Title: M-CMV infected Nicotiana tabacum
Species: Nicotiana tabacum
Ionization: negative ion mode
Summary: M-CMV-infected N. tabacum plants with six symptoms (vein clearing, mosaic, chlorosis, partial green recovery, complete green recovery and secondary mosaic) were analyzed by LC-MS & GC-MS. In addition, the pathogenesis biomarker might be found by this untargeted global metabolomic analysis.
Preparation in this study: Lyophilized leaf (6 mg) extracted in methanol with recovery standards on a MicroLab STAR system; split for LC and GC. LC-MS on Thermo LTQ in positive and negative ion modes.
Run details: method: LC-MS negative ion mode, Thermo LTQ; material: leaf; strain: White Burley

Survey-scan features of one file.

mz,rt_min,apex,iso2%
566.8,5.54,7.5e3,-
571.5,5.54,2.0e4,-
816.3,5.54,1.1e4,-
745.7,5.54,8.7e3,-
874.7,5.55,1.4e4,-
267.4,5.55,1.3e4,-
483.4,5.56,7.0e4,-
461.5,5.56,1.8e4,-
409.4,5.56,1.5e4,-
286.6,5.56,1.1e5,-
301.3,5.56,2.6e4,-
618.7,5.56,2.4e4,-
184.1,5.56,1.2e4,-
489.4,5.56,8.8e3,-
285.5,5.57,3.2e4,-
329.4,5.58,9.2e3,-
255.3,5.59,1.7e6,2
592.7,5.59,1.3e4,-
396.4,5.59,1.2e4,-
473.5,5.59,3.9e5,15
534.9,5.59,8.4e4,-
534.0,5.59,1.8e4,-
804.4,5.59,1.4e4,-
817.5,5.59,1.4e4,-
513.3,5.59,1.3e4,-
509.5,5.59,1.1e4,-
802.3,5.59,8.4e3,-
353.2,5.59,7.1e3,-
547.6,5.61,1.4e4,-
373.3,5.61,1.2e4,-
780.3,5.61,7.1e3,-
446.6,5.61,6.3e4,-
647.8,5.61,3.3e4,-
561.7,5.61,3.3e4,-
648.8,5.61,2.2e4,-
254.7,5.61,2.2e4,-
637.6,5.61,1.1e4,-
592.1,5.61,9.2e3,-
495.5,5.61,8.6e3,-
633.8,5.61,7.7e3,-
